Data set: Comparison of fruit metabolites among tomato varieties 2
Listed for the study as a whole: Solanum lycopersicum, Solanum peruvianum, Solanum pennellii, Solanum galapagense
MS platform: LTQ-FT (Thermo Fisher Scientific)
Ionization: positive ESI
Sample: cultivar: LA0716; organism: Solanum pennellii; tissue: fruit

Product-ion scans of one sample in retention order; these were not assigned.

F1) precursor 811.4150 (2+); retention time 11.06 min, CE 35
* 308.1883 <3>
* 440.1593 <1>
* 456.1349 <2>
* 539.3895 <2>
* 666.3244 <19>
* 671.2573 <2>
* 672.2314 <1>
* 680.4040 <56>
* 681.4175 <4>
* 722.7746 <12>
* 723.3958 <5>
* 724.0257 <3>
* 728.1547 <11>
* 729.0580 <2>
* 736.7675 <100>
* 737.4691 <39>
* 780.5096 <2>
* 788.3631 <15>
* 789.0711 <7>
* 791.3919 <1>
* 793.6796 <11>
* 794.6868 <2>
* 802.1718 <3>
* 994.4197 <2>
* 995.3491 <3>
* 1065.4949 <4>
* 1066.5007 <7>
* 1067.6096 <2>
* 1137.5527 <2>
* 1148.4768 <2>
* 1164.4869 <8>
* 1165.5087 <19>
* 1166.5521 <7>
* 1221.5173 <4>
* 1222.5542 <11>
* 1359.4857 <2>

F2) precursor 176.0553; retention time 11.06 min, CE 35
* 130.0469 <16>
* 158.0111 <100>

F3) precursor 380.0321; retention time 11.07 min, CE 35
* 311.3369 <8>
* 311.9664 <100>

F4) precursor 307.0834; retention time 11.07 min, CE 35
* 130.0828 <100>
* 131.0835 <2>
* 161.9858 <2>
* 177.1313 <2>
* 179.1476 <2>
* 231.0792 <2>
* 233.1587 <2>
* 235.1370 <2>
* 237.8377 <1>
* 243.2470 <5>
* 244.0966 <2>
* 260.8109 <4>
* 269.7456 <43>
* 271.1363 <2>
* 276.2051 <8>
* 279.9985 <2>
* 289.1501 <4>
* 290.2197 <3>
* 299.1967 <17>

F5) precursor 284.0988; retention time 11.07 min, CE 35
* 152.0880 <100>
* 237.9706 <1>
* 246.1288 <1>
* 266.0139 <1>

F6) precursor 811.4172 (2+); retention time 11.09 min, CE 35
* 308.2217 <2>
* 439.1714 <1>
* 456.2568 <1>
* 555.3754 <2>
* 666.3743 <12>
* 672.1965 <1>
* 679.8981 <14>
* 680.5615 <33>
* 681.5181 <3>
* 723.0382 <10>
* 727.8912 <5>
* 728.7628 <2>
* 736.9072 <100>
* 737.9727 <5>
* 788.3483 <14>
* 789.1046 <7>
* 793.4986 <6>
* 794.3166 <3>
* 795.0335 <1>
* 802.1245 <5>
* 994.4299 <2>
* 995.5005 <2>
* 1065.5442 <3>
* 1066.4906 <6>
* 1067.4392 <1>
* 1164.5088 <7>
* 1165.5190 <15>
* 1166.5043 <4>
* 1221.4062 <3>
* 1222.5001 <6>
* 1223.5527 <1>

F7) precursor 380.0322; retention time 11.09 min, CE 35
* 311.9774 <100>

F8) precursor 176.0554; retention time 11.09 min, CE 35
* 130.0713 <15>
* 157.9702 <100>

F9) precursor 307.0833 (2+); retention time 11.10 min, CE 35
* 130.1588 <90>
* 131.1837 <3>
* 132.1310 <1>
* 162.0121 <3>
* 177.0509 <2>
* 179.2355 <2>
* 231.1883 <2>
* 235.0543 <1>
* 242.5241 <27>
* 243.2038 <7>
* 260.8242 <3>
* 269.7551 <42>
* 271.2021 <1>
* 275.6957 <50>
* 289.0549 <2>
* 298.5916 <83>
* 355.0639 <100>
* 356.1602 <9>
* 381.0459 <7>
* 391.2113 <1>
* 409.1581 <9>
* 409.9687 <2>
* 466.1936 <2>
* 484.0852 <58>
* 485.1321 <10>
* 538.0615 <17>
* 539.1870 <3>

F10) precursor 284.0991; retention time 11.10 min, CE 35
* 152.0676 <100>
* 266.1769 <1>

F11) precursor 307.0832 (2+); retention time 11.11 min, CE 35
* 130.0533 <95>
* 131.0519 <4>
* 132.1746 <1>
* 178.9448 <2>
* 231.1834 <4>
* 242.5892 <24>
* 243.1945 <8>
* 243.9712 <2>
* 245.2365 <2>
* 260.7639 <3>
* 269.5909 <26>
* 270.2347 <5>
* 275.6532 <51>
* 280.0193 <1>
* 289.0895 <3>
* 289.9745 <1>
* 298.5072 <83>
* 299.1087 <11>
* 355.0948 <100>
* 356.0845 <8>
* 364.0928 <1>
* 381.0003 <6>
* 409.0825 <10>
* 410.1541 <3>
* 466.1263 <3>
* 484.1008 <54>
* 485.1471 <6>
* 538.1619 <14>
* 538.9550 <2>

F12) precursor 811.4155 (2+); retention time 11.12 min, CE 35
* 308.3167 <4>
* 439.2823 <2>
* 456.4089 <2>
* 538.3088 <1>
* 665.8569 <4>
* 666.5194 <16>
* 671.8407 <2>
* 680.2505 <50>
* 681.0041 <18>
* 683.1057 <2>
* 691.2332 <2>
* 713.9868 <2>
* 722.3263 <3>
* 723.0847 <16>
* 728.0496 <4>
* 728.8928 <2>
* 736.7682 <100>
* 737.4582 <39>
* 788.3775 <19>
* 788.9891 <8>
* 789.6021 <2>
* 793.1085 <3>
* 793.8088 <10>
* 802.1356 <3>
* 994.5024 <2>
* 995.3759 <4>
* 1065.6373 <5>
* 1066.5732 <7>
* 1067.5343 <3>
* 1164.5500 <9>
* 1165.5378 <20>
* 1166.5321 <5>
* 1167.4178 <2>
* 1221.7053 <4>
* 1222.5817 <7>
* 1223.5748 <2>

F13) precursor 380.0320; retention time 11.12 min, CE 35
* 311.9921 <100>

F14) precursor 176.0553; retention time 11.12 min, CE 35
* 130.0322 <15>
* 157.9645 <100>

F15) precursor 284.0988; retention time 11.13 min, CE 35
* 152.1302 <100>

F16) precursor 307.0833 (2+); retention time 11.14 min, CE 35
* 130.0480 <91>
* 131.1507 <2>
* 132.1798 <1>
* 179.1082 <2>
* 231.2132 <2>
* 233.1400 <1>
* 235.1186 <2>
* 242.6110 <26>
* 243.2312 <6>
* 243.9387 <1>
* 246.4772 <1>
* 257.2900 <1>
* 260.5485 <1>
* 261.1624 <2>
* 269.6995 <47>
* 275.7185 <55>
* 278.6882 <2>
* 288.4336 <2>
* 289.2830 <3>
* 298.6538 <100>
* 355.1035 <89>
* 356.1685 <7>
* 364.1912 <2>
* 381.1019 <6>
* 409.1266 <13>
* 410.1259 <2>
* 466.1070 <2>
* 484.1021 <60>
* 485.1068 <10>
* 538.1365 <17>
* 539.1699 <3>

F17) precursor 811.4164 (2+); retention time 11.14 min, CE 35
* 308.2119 <2>
* 421.2020 <1>
* 439.2130 <2>
* 666.3536 <15>
* 671.5709 <2>
* 680.2493 <46>
* 680.9706 <17>
* 722.8375 <13>
* 723.4717 <5>
* 728.1526 <6>
* 729.0795 <1>
* 736.7832 <100>
* 737.4512 <32>
* 764.4978 <2>
* 780.1950 <2>
* 788.5290 <24>
* 789.5496 <2>
* 793.3084 <4>
* 793.9228 <7>
* 802.1534 <3>
* 994.2918 <2>
* 995.4231 <4>
* 996.4649 <1>
* 1038.5784 <1>
* 1065.4170 <4>
* 1066.4351 <7>
* 1067.4780 <2>
* 1137.5253 <1>
* 1164.4758 <8>
* 1165.5002 <19>
* 1166.4525 <7>
* 1221.4762 <3>
* 1222.5417 <8>
* 1223.6129 <3>
* 1359.6353 <2>
* 1360.2780 <1>

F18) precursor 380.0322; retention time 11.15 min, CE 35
* 311.9536 <100>

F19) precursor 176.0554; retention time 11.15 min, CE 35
* 130.0712 <16>
* 158.0007 <100>

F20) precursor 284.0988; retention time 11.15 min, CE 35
* 152.0608 <100>

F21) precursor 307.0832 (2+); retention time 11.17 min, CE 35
* 130.0621 <92>
* 131.1765 <4>
* 132.2262 <1>
* 162.0231 <1>
* 177.0936 <2>
* 179.1198 <2>
* 231.1603 <1>
* 242.5942 <31>
* 243.2109 <6>
* 246.6174 <1>
* 269.5811 <36>
* 270.2588 <6>
* 275.6131 <51>
* 276.2264 <9>
* 278.6908 <2>
* 289.1051 <2>
* 298.5432 <100>
* 299.1926 <10>
* 355.0821 <98>
* 356.1473 <6>
* 381.0522 <6>
* 382.1985 <1>
* 409.1205 <15>
* 466.2282 <3>
* 466.9716 <1>
* 484.1140 <67>
* 485.1862 <11>
* 538.0695 <17>
* 539.1876 <1>

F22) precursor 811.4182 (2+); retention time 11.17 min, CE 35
* 308.2119 <3>
* 364.1912 <1>
* 407.2379 <1>
* 439.2931 <2>
* 456.2927 <2>
* 538.3879 <3>
* 666.1925 <14>
* 666.9291 <6>
* 671.5903 <2>
* 680.1971 <53>
* 681.0237 <13>
* 722.7371 <14>
* 723.4978 <6>
* 727.9919 <5>
* 736.7703 <100>
* 737.4553 <36>
* 780.1597 <2>
* 787.7960 <2>
* 788.4359 <18>
* 789.1635 <8>
* 793.5957 <16>
* 794.3918 <3>
* 802.0841 <5>
* 994.3647 <3>
* 995.3708 <4>
* 996.4795 <2>
* 1065.6146 <4>
* 1066.5273 <7>
* 1067.4231 <2>
* 1164.4742 <9>
* 1165.5330 <19>
* 1166.4900 <6>
* 1221.4341 <4>
* 1222.5516 <11>
* 1223.4739 <2>
* 1359.6687 <2>

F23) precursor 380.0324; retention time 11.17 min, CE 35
* 311.9271 <100>

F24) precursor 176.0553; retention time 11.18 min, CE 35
* 130.0855 <16>
* 157.9701 <100>

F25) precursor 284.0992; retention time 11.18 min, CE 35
* 152.0399 <100>

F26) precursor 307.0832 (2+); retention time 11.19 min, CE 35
* 130.1166 <100>
* 131.0822 <3>
* 162.0403 <2>
* 177.0362 <2>
* 179.2048 <3>
* 211.1372 <1>
* 231.1024 <2>
* 242.5724 <33>
* 243.2983 <6>
* 246.4898 <2>
* 257.2411 <1>
* 260.6696 <3>
* 269.6714 <38>
* 275.7724 <57>
* 278.6519 <2>
* 288.2859 <2>
* 289.1548 <4>
* 298.5843 <72>
* 299.2206 <13>
* 355.0899 <97>
* 356.1469 <8>
* 380.9820 <8>
* 382.0594 <1>
* 409.2036 <10>
* 410.2089 <1>
* 466.1882 <2>
* 484.0707 <63>
* 484.9756 <6>
* 520.0487 <1>
* 538.1115 <11>
* 538.9931 <2>

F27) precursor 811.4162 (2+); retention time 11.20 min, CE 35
* 308.2470 <2>
* 407.2548 <1>
* 439.1815 <2>
* 538.2471 <1>
* 666.2778 <14>
* 667.0273 <3>
* 671.5632 <2>
* 680.3223 <42>
* 681.0236 <12>
* 723.0539 <11>
* 727.7572 <3>
* 728.4379 <4>
* 736.9837 <100>
* 788.5094 <21>
* 789.4617 <1>
* 793.6519 <11>
* 794.5281 <2>
* 801.8543 <1>
* 802.5634 <1>
* 994.4067 <2>
* 995.4019 <4>
* 1065.4431 <4>
* 1066.5768 <5>
* 1067.6110 <1>
* 1137.5116 <1>
* 1164.5378 <5>
* 1165.5608 <14>
* 1166.6453 <5>
* 1221.5466 <4>
* 1222.5105 <6>
* 1223.6667 <3>
* 1359.5372 <2>

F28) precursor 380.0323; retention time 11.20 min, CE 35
* 311.9033 <100>

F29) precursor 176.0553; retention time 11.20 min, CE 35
* 130.0892 <16>
* 158.0038 <100>

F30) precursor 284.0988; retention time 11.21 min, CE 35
* 152.0193 <100>

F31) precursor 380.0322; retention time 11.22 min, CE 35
* 311.9702 <100>

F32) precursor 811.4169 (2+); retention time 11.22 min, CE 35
* 308.1682 <3>
* 538.2463 <2>
* 539.2185 <1>
* 609.3515 <1>
* 665.9731 <6>
* 666.6085 <14>
* 671.1191 <1>
* 671.9420 <1>
* 679.9396 <12>
* 680.5413 <48>
* 681.3948 <2>
* 722.8716 <13>
* 723.5027 <4>
* 727.8165 <4>
* 728.4529 <4>
* 736.7606 <100>
* 737.4756 <35>
* 779.9946 <1>
* 788.5287 <23>
* 789.4747 <1>
* 793.7906 <9>
* 794.5976 <2>
* 802.0662 <5>
* 994.5457 <2>
* 995.4885 <3>
* 1065.4193 <4>
* 1066.4766 <7>
* 1067.5359 <3>
* 1137.4219 <1>
* 1164.5114 <7>
* 1165.5039 <18>
* 1166.4791 <7>
* 1221.5195 <4>
* 1222.5707 <7>
* 1223.4752 <2>
* 1359.6605 <2>

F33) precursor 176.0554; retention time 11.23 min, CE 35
* 130.0704 <16>
* 158.0055 <100>

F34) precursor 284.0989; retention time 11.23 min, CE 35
* 152.0640 <100>

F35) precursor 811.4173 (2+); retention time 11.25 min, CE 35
* 308.1961 <3>
* 421.2691 <1>
* 456.3092 <2>
* 538.3720 <2>
* 611.6141 <2>
* 626.3699 <1>
* 666.2032 <11>
* 667.0914 <5>
* 671.9313 <1>
* 680.2016 <41>
* 680.9369 <19>
* 722.7790 <13>
* 723.5110 <7>
* 727.7722 <3>
* 728.5455 <3>
* 736.7495 <100>
* 737.4883 <28>
* 788.3788 <17>
* 789.1263 <9>
* 793.1827 <5>
* 794.0457 <7>
* 794.9821 <2>
* 802.1609 <7>
* 994.4872 <2>
* 995.4775 <4>
* 996.4378 <1>
* 1065.4595 <5>
* 1066.4771 <8>
* 1067.4304 <2>
* 1137.4758 <1>
* 1164.5885 <8>
* 1165.5208 <16>
* 1166.5239 <6>
* 1221.6816 <3>
* 1222.5713 <5>
* 1223.5222 <3>

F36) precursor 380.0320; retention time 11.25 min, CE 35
* 311.9869 <100>

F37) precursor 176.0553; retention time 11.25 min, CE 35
* 130.1559 <17>
* 158.0026 <100>

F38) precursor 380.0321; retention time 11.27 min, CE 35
* 311.9588 <100>

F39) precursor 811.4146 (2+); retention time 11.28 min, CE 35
* 308.1577 <3>
* 439.2457 <2>
* 538.3540 <3>
* 666.4399 <16>
* 667.6184 <2>
* 671.5161 <2>
* 679.9026 <12>
* 680.5336 <52>
* 681.5108 <3>
* 714.1229 <1>
* 722.4957 <2>
* 723.1274 <11>
* 727.7654 <3>
* 728.5436 <5>
* 736.7637 <100>
* 737.4876 <27>
* 780.3232 <2>
* 788.5380 <26>
* 789.3372 <2>
* 793.3353 <4>
* 793.9807 <7>
* 794.6218 <3>
* 801.8273 <2>
* 802.5590 <2>
* 994.3951 <3>
* 995.4335 <4>
* 1065.5410 <4>
* 1066.4215 <8>
* 1067.4071 <2>
* 1164.4529 <9>
* 1165.5280 <23>
* 1166.5088 <6>
* 1221.3950 <3>
* 1222.5459 <8>
* 1223.4717 <3>
* 1359.5740 <2>

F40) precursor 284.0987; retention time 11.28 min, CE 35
* 152.0045 <100>
